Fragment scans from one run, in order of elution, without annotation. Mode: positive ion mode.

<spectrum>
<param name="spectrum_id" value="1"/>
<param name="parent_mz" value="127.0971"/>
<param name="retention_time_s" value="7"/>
<m_z>68.050 85.038 85.074 109.073 110.069 127.094</m_z>
<intensity>0.13 0.07 0.33 0.01 0.16 1.00</intensity>
</spectrum>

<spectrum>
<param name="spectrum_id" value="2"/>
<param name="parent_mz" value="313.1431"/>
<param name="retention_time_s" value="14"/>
<m_z>91.052 149.019 205.079 239.063</m_z>
<intensity>0.75 1.00 0.31 0.05</intensity>
</spectrum>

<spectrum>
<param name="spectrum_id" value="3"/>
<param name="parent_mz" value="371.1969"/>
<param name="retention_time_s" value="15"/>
<m_z>59.063 88.111 101.060 111.043 128.954 129.055 147.064 259.188 268.977 310.959 311.038 353.211 354.270 354.352 354.380 371.197</m_z>
<intensity>0.66 0.04 0.03 0.06 0.04 0.11 0.04 0.06 0.08 0.03 0.06 0.03 0.03 0.12 0.06 1.00</intensity>
</spectrum>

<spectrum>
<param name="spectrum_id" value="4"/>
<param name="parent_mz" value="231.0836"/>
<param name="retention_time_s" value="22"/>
<m_z>96.921 98.920 112.896 114.892 231.084</m_z>
<intensity>0.08 0.05 1.00 0.76 0.30</intensity>
</spectrum>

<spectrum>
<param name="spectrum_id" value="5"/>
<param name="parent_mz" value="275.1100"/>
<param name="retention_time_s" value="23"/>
<m_z>96.925 98.922 109.920 112.894 114.894 116.892 118.883 131.083 138.936 192.039 192.965 192.977 192.997 193.027 201.932 214.955</m_z>
<intensity>0.07 0.17 0.13 0.16 0.73 1.00 0.11 0.09 0.06 0.05 0.43 0.07 0.11 0.45 0.38 0.13</intensity>
</spectrum>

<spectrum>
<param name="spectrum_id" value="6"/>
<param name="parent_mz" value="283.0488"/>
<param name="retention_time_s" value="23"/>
<m_z>89.056 112.894 114.890 114.962 116.893 118.891 133.089 140.138 140.994 166.946 171.022 176.934 200.942 200.955 201.073 207.015 208.981 209.020 222.996 223.010 244.952 266.137</m_z>
<intensity>0.30 1.00 0.54 0.57 0.34 0.94 0.46 0.19 0.25 0.99 0.21 0.35 0.30 0.49 0.74 0.82 0.97 0.35 0.59 0.24 0.67 0.35</intensity>
</spectrum>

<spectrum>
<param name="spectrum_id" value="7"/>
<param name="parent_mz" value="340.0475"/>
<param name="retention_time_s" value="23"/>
<m_z>112.897 114.892 147.043 165.961 167.958 176.007 176.068 181.963 183.006 203.073 205.967 207.987 208.016 241.965 241.997 242.077 257.937 257.951 257.981 257.996 305.122 323.126</m_z>
<intensity>0.20 0.21 0.08 0.07 0.12 0.16 0.07 0.06 0.15 0.09 0.06 0.09 0.09 0.05 0.64 0.80 0.09 0.06 0.05 0.12 0.19 1.00</intensity>
</spectrum>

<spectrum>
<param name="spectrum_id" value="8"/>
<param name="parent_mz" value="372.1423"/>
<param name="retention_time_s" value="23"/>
<m_z>109.918 112.896 114.894 116.896 165.962 191.981 192.013 192.036 207.987 208.012 229.925 272.827 274.023 277.115 289.900 289.986 290.004 290.079 290.909 296.066 355.110 372.140</m_z>
<intensity>0.22 0.22 0.26 0.11 0.08 0.69 0.43 0.37 0.43 1.00 0.07 0.12 0.22 0.09 0.13 0.12 0.37 0.14 0.25 0.09 0.13 0.28</intensity>
</spectrum>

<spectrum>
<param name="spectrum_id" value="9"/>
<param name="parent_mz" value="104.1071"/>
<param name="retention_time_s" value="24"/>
<m_z>58.066 59.073 60.082 104.105</m_z>
<intensity>0.42 0.03 0.56 1.00</intensity>
</spectrum>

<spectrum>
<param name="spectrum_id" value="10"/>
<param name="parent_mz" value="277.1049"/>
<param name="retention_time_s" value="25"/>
<m_z>112.896 136.939 277.104</m_z>
<intensity>0.29 0.02 1.00</intensity>
</spectrum>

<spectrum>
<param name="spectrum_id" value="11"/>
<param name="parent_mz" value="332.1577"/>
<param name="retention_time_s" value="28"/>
<m_z>136.939 234.917 332.158</m_z>
<intensity>0.12 0.12 1.00</intensity>
</spectrum>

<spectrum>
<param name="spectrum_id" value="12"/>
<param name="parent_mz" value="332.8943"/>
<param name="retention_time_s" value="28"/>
<m_z>136.940 234.918 332.894</m_z>
<intensity>1.00 0.82 0.37</intensity>
</spectrum>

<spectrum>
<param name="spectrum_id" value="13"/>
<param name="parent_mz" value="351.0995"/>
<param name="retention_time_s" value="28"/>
<m_z>112.896 136.940 140.138 154.932 186.992 253.026 253.092 253.123 268.820 268.836 268.998 269.109 269.133 291.027 291.076 292.205 316.206 333.148 333.183 334.113 334.212 351.102</m_z>
<intensity>0.09 0.03 0.01 0.01 0.01 0.02 0.03 0.06 0.01 0.05 0.03 0.02 0.02 0.01 0.03 0.10 0.04 0.03 0.02 0.02 0.20 1.00</intensity>
</spectrum>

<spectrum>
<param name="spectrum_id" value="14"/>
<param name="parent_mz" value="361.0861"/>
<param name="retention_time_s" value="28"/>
<m_z>112.894 114.892 120.928 136.940 136.977 180.962 218.984 261.103 262.764 262.984 263.038 263.108 278.902 278.958 279.082 279.100 279.129 301.145 304.303 316.956 343.257 361.086</m_z>
<intensity>0.13 0.09 0.03 0.14 0.18 0.05 0.03 0.06 0.06 0.04 0.10 0.04 0.09 0.27 0.09 0.05 0.08 0.07 0.07 0.11 0.04 1.00</intensity>
</spectrum>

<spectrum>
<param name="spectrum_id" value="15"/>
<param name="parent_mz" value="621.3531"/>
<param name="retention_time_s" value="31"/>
<m_z>330.157 414.213 415.215 425.135</m_z>
<intensity>1.00 0.07 0.13 0.33</intensity>
</spectrum>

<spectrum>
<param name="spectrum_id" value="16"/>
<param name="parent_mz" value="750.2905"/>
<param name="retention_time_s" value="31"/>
<m_z>364.119 425.135 750.291</m_z>
<intensity>1.00 0.28 0.26</intensity>
</spectrum>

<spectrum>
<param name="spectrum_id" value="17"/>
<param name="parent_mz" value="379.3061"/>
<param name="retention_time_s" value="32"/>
<m_z>88.113 136.942 164.021 212.135 220.142 252.920 277.200 278.056 281.117 292.206 295.191 295.209 296.196 296.937 304.200 305.195 330.225 334.919 344.234 362.121 362.246 379.308</m_z>
<intensity>0.35 0.03 0.10 0.03 0.04 0.03 0.03 0.06 0.06 0.11 0.04 0.05 0.03 0.05 0.22 0.10 0.03 0.04 0.26 0.59 0.29 1.00</intensity>
</spectrum>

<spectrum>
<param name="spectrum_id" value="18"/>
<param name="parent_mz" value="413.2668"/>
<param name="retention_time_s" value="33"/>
<m_z>88.113 315.079 338.161 376.262 378.194 396.229 413.270</m_z>
<intensity>0.34 0.03 0.01 0.02 0.02 0.20 1.00</intensity>
</spectrum>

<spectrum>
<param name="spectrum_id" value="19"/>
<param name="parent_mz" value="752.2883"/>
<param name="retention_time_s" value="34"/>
<m_z>366.116 376.260 377.263</m_z>
<intensity>0.11 1.00 0.92</intensity>
</spectrum>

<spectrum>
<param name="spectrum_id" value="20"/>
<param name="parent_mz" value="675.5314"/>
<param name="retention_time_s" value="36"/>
<m_z>140.141 300.277 376.258 437.191 453.170 460.411 486.428 487.904 488.409 599.551 675.529</m_z>
<intensity>0.02 0.36 0.20 0.05 0.03 0.12 0.05 0.53 0.03 0.26 1.00</intensity>
</spectrum>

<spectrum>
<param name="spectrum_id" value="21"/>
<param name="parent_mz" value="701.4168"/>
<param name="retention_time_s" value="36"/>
<m_z>326.165 376.260 701.412</m_z>
<intensity>0.12 1.00 0.81</intensity>
</spectrum>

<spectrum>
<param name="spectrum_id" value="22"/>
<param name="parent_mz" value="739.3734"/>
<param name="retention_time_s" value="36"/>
<m_z>414.215 425.137 739.372</m_z>
<intensity>1.00 0.15 0.19</intensity>
</spectrum>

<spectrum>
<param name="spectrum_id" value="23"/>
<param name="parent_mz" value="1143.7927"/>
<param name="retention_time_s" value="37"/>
<m_z>376.259 393.286 751.512 768.539 1143.786</m_z>
<intensity>0.56 1.00 0.33 0.90 0.24</intensity>
</spectrum>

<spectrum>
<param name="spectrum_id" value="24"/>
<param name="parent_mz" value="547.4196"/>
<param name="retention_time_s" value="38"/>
<m_z>172.169 376.261 547.423</m_z>
<intensity>0.21 1.00 0.67</intensity>
</spectrum>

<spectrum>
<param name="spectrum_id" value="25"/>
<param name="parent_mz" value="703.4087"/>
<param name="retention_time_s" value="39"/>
<m_z>328.159 328.325 376.261 377.266 378.260 378.286 425.137 437.187 453.166 686.395 703.416</m_z>
<intensity>0.10 0.06 1.00 0.13 0.05 0.04 0.34 0.04 0.10 0.04 0.92</intensity>
</spectrum>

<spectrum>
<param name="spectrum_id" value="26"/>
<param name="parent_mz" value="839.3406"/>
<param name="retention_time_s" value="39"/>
<m_z>425.135 453.169 463.364 464.368 839.340</m_z>
<intensity>0.30 1.00 0.40 0.50 0.22</intensity>
</spectrum>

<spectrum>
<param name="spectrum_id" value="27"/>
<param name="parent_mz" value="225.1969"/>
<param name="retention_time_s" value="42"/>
<m_z>77.040 105.033 165.069 181.064 194.072 197.095 225.195</m_z>
<intensity>0.16 0.30 0.50 0.07 0.06 1.00 0.63</intensity>
</spectrum>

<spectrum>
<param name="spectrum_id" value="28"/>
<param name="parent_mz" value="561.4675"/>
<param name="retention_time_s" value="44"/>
<m_z>186.187 186.219 376.260 561.475</m_z>
<intensity>0.09 0.10 0.64 1.00</intensity>
</spectrum>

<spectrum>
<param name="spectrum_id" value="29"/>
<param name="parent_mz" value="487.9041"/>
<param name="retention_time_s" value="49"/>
<m_z>58.067 140.144 263.732 300.279 321.273 347.291 348.289 374.307 376.260 460.414 487.906</m_z>
<intensity>0.03 0.08 0.03 0.49 0.04 0.03 0.05 0.03 0.22 0.42 1.00</intensity>
</spectrum>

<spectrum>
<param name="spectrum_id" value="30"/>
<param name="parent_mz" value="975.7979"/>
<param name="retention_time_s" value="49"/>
<m_z>599.550 600.552 975.807</m_z>
<intensity>0.57 1.00 0.32</intensity>
</spectrum>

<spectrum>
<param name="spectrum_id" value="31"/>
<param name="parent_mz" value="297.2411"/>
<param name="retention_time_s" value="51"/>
<m_z>69.074 109.100 121.101 123.116 135.076 149.022 150.026 165.163 183.135 203.177 205.088 206.087 233.232 243.208 248.990 261.219 265.014 279.195 279.229 280.163 281.051 297.240</m_z>
<intensity>0.05 0.05 0.06 0.07 0.05 0.98 1.00 0.05 0.08 0.05 0.12 0.30 0.06 0.05 0.08 0.08 0.19 0.05 0.40 0.50 0.51 0.60</intensity>
</spectrum>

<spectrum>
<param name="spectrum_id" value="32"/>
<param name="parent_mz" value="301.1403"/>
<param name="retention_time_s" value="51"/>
<m_z>58.068 59.070 123.116 140.143 141.146 180.980 209.150 210.155 235.166 236.168 240.231 259.165 261.181 262.183 263.735 264.234 264.736 275.199 276.204 301.141</m_z>
<intensity>0.30 0.04 0.01 0.23 0.08 0.02 0.09 0.04 0.09 0.05 0.03 0.01 0.03 0.02 0.01 0.08 0.02 0.04 0.02 1.00</intensity>
</spectrum>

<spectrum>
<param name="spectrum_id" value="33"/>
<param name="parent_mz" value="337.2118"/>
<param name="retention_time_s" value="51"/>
<m_z>59.063 181.156 215.106 279.093 319.166 319.222 320.075 320.233</m_z>
<intensity>1.00 0.04 0.09 0.07 0.06 0.06 0.10 0.08</intensity>
</spectrum>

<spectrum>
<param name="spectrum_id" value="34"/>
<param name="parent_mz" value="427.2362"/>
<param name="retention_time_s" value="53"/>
<m_z>59.063 88.109 177.117 185.126 216.090 229.195 230.246 300.268 300.788 345.185 345.241 351.337 356.268 369.331 369.352 369.375 391.284 392.307 410.216 410.233 427.231</m_z>
<intensity>0.20 0.02 0.03 0.03 0.04 0.02 0.04 0.03 0.03 0.02 0.04 0.05 0.05 0.07 0.14 0.01 0.03 0.05 0.07 0.05 1.00</intensity>
</spectrum>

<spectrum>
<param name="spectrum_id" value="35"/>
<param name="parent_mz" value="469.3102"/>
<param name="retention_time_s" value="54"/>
<m_z>59.062 81.071 171.053 184.073 185.079 215.080 259.122 283.170 292.203 351.140 357.059 365.281 387.141 423.220 469.314</m_z>
<intensity>0.02 0.01 0.04 0.05 0.01 0.02 0.06 0.01 0.02 0.02 0.03 0.03 0.03 0.01 1.00</intensity>
</spectrum>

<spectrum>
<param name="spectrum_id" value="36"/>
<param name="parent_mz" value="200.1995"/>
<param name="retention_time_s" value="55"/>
<m_z>54.988 60.045 71.953 98.976 140.003 158.993 159.034 200.201</m_z>
<intensity>0.07 0.05 0.04 1.00 0.22 0.09 0.14 0.81</intensity>
</spectrum>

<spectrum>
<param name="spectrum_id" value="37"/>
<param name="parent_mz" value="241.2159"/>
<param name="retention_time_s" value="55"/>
<m_z>98.975 127.087 131.086 140.000 158.997 159.033 180.976 181.031 199.143 200.022 200.061 205.201 241.216</m_z>
<intensity>1.00 0.05 0.06 0.48 0.26 0.14 0.18 0.11 0.07 0.13 0.12 0.06 0.18</intensity>
</spectrum>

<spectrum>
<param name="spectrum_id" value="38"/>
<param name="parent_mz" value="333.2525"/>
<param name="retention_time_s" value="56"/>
<m_z>149.059 150.066 166.119 191.187 192.002 192.184 207.032 208.033 223.061 224.064 226.057 249.191 250.180 259.184 277.196 281.060 282.054 298.083 298.242 315.215 316.092 333.253</m_z>
<intensity>0.06 0.03 0.03 0.03 0.03 0.04 0.12 0.33 0.21 0.32 0.03 0.03 0.03 0.06 0.04 0.03 0.18 0.09 0.03 0.05 0.05 1.00</intensity>
</spectrum>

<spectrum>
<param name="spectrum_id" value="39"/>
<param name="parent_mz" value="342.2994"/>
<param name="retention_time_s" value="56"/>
<m_z>220.103 240.985 289.254 301.142 307.266 325.278 342.298</m_z>
<intensity>0.06 0.04 0.06 1.00 0.33 0.10 0.25</intensity>
</spectrum>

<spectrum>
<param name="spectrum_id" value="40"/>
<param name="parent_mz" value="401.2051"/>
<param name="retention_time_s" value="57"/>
<m_z>59.063 88.113 89.117 240.141 319.112 334.246 341.106 366.311 383.332 384.324 401.206</m_z>
<intensity>0.48 0.09 0.05 0.02 0.04 0.02 0.07 0.05 0.04 0.03 1.00</intensity>
</spectrum>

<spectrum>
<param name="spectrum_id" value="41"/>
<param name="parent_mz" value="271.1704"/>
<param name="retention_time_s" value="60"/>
<m_z>107.085 109.103 144.058 145.064 155.082 159.079 170.073 172.085 173.093 173.101 185.098 193.152 201.127 212.138 213.123 235.237 253.208 271.172</m_z>
<intensity>0.06 0.12 0.09 0.11 0.05 0.05 0.12 0.04 0.16 0.05 0.15 0.06 1.00 0.06 0.37 0.16 0.13 0.98</intensity>
</spectrum>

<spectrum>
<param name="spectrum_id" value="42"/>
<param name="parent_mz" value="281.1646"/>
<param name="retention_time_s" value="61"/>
<m_z>122.030 149.023 150.026 151.028 206.093 207.090 263.231 281.164</m_z>
<intensity>0.04 0.58 0.76 1.00 0.07 0.21 0.10 0.38</intensity>
</spectrum>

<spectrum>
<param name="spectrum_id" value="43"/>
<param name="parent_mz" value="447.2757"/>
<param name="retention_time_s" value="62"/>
<m_z>193.117 204.963 211.154 222.971 223.063 281.223 309.226 327.237 337.220 355.220 355.260 365.139 373.232 383.239 383.253 401.232 401.255 429.073 429.264 430.306 430.335 447.269</m_z>
<intensity>0.05 0.09 0.07 0.05 0.07 0.05 0.12 0.34 0.07 0.19 0.20 0.22 0.07 0.09 0.04 0.12 0.16 0.05 0.75 0.05 0.05 1.00</intensity>
</spectrum>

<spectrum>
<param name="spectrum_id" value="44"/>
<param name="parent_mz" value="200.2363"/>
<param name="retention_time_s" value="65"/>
<m_z>54.988 71.953 98.976 140.002 158.996 159.032 200.238</m_z>
<intensity>0.07 0.04 1.00 0.24 0.10 0.11 0.72</intensity>
</spectrum>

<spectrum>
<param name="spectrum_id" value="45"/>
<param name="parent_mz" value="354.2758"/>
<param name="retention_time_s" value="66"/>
<m_z>88.113 121.103 133.066 253.146 336.287 337.245 337.278 354.275</m_z>
<intensity>1.00 0.04 0.04 0.06 0.06 0.22 0.14 0.69</intensity>
</spectrum>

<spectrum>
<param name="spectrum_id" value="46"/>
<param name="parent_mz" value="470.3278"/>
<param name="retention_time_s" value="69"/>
<m_z>85.030 88.114 113.055 192.119 247.129 274.272 369.353 410.179 411.222 411.251 417.044 417.341 453.219 453.243 453.286 453.337 453.361 470.328</m_z>
<intensity>0.03 0.12 0.03 0.02 0.02 0.03 0.02 0.02 0.01 0.19 0.06 0.01 0.02 0.03 0.02 0.01 0.04 1.00</intensity>
</spectrum>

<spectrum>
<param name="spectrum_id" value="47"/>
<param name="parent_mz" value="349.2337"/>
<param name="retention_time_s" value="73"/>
<m_z>59.063 71.064 71.086 107.053 135.079 141.073 149.023 163.111 195.111 240.167 265.174 266.080 277.124 289.097 289.156 314.281 314.927 331.259 331.298 332.225 332.293 349.235</m_z>
<intensity>0.04 0.01 0.01 0.01 0.02 0.01 0.01 0.02 0.01 0.01 0.02 0.02 0.02 0.01 0.02 0.02 0.01 0.04 0.08 0.02 0.02 1.00</intensity>
</spectrum>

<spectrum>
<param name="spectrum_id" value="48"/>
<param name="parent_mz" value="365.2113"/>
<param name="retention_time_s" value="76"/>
<m_z>59.064 121.034 127.112 135.119 140.142 149.028 149.059 165.122 173.095 185.040 215.114 215.143 278.191 282.977 305.142 320.297 347.248 347.296 347.331 348.211 348.233 365.208</m_z>
<intensity>0.04 0.03 0.03 0.01 0.02 0.07 0.05 0.02 0.02 0.01 0.03 0.02 0.06 0.03 0.01 0.09 0.06 0.03 0.03 0.03 0.03 1.00</intensity>
</spectrum>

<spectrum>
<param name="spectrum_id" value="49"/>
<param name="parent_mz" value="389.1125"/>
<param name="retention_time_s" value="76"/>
<m_z>149.044 167.059 207.031 223.063 265.016 267.001 281.049 297.081 355.072 371.099 389.112</m_z>
<intensity>0.27 0.06 1.00 0.91 0.13 0.10 0.87 0.39 0.11 0.07 0.32</intensity>
</spectrum>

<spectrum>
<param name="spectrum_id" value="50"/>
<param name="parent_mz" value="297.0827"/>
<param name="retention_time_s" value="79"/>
<m_z>122.032 149.022 150.025 205.083 206.089 248.986 265.018 279.238 280.162 281.051 297.084</m_z>
<intensity>0.04 1.00 0.87 0.12 0.22 0.12 0.16 0.05 0.41 0.55 0.08</intensity>
</spectrum>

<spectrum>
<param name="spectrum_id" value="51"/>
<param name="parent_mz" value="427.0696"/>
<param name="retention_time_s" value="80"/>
<m_z>59.062 69.075 87.037 88.113 88.120 89.118 215.135 223.067 269.190 287.204 307.182 321.172 321.189 335.188 339.193 339.209 391.266 409.269 427.070</m_z>
<intensity>0.04 0.01 0.01 0.03 0.01 0.02 0.02 0.02 0.01 0.01 0.01 0.05 0.18 0.01 0.03 0.03 0.15 0.11 1.00</intensity>
</spectrum>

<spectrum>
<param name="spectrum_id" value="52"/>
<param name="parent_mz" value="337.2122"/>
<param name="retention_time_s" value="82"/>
<m_z>59.062 135.078 279.095 319.271 337.215</m_z>
<intensity>1.00 0.05 0.08 0.04 0.90</intensity>
</spectrum>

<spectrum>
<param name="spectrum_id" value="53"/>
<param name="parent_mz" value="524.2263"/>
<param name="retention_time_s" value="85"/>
<m_z>247.238 265.257 339.289 352.289 481.236 506.289 522.648 524.232</m_z>
<intensity>0.02 0.05 0.58 0.05 0.19 0.14 0.02 1.00</intensity>
</spectrum>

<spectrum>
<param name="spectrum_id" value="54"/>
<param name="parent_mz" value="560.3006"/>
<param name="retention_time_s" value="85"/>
<m_z>59.063 282.321 361.279 543.350 543.398 560.302</m_z>
<intensity>0.34 0.02 0.02 0.02 0.07 1.00</intensity>
</spectrum>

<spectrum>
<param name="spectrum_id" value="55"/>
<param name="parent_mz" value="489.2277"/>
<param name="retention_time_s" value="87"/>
<m_z>59.064 105.068 119.048 121.062 129.053 163.073 197.089 249.119 292.211 293.106 295.191 369.158 369.177 369.190 387.084 392.341 402.326 409.360 409.394 444.944 472.291 489.227</m_z>
<intensity>0.06 0.26 0.08 0.01 0.02 0.03 0.05 0.08 0.05 0.09 0.02 0.04 0.04 0.02 0.01 0.15 0.05 0.07 0.03 0.03 0.04 1.00</intensity>
</spectrum>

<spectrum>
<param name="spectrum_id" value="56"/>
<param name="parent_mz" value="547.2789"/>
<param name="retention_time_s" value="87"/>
<m_z>59.063 119.086 133.091 184.074 185.074 209.117 248.212 291.237 292.238 335.256 403.222 404.234 502.257 529.363 530.377 547.282</m_z>
<intensity>0.10 0.02 0.02 0.15 0.04 0.03 0.05 0.04 0.06 0.03 0.03 0.06 0.04 0.05 0.47 1.00</intensity>
</spectrum>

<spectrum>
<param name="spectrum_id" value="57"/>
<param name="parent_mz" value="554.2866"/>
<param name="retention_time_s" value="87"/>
<m_z>184.072 368.285 413.268 496.343 537.421 554.288</m_z>
<intensity>0.06 0.07 0.82 0.15 0.04 1.00</intensity>
</spectrum>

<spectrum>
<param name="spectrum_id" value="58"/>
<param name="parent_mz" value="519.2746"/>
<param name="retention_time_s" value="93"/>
<m_z>446.181 459.249 460.251 502.248</m_z>
<intensity>0.05 0.05 0.27 1.00</intensity>
</spectrum>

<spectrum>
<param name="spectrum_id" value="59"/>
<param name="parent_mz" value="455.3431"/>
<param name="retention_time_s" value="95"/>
<m_z>59.063 281.045 313.273 314.276 373.204 373.232 414.271 437.268 437.287 455.346</m_z>
<intensity>0.04 0.07 0.17 1.00 0.11 0.06 0.05 0.04 0.11 0.16</intensity>
</spectrum>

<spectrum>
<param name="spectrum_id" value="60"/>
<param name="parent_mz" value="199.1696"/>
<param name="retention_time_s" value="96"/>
<m_z>54.992 69.073 71.961 97.100 98.976 111.117 115.056 116.948 123.081 127.084 140.001 153.098 157.100 157.138 157.970 158.013 180.974 181.023 199.171</m_z>
<intensity>0.19 0.22 0.05 0.04 1.00 0.25 0.11 0.11 0.05 0.08 0.21 0.07 0.28 0.14 0.43 0.71 0.10 0.07 0.26</intensity>
</spectrum>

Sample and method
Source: Mus musculus
Sample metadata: treatment: high-fat diet; time: 24 weeks of age; strain: C57BL/6; material: dorsal root ganglia
Data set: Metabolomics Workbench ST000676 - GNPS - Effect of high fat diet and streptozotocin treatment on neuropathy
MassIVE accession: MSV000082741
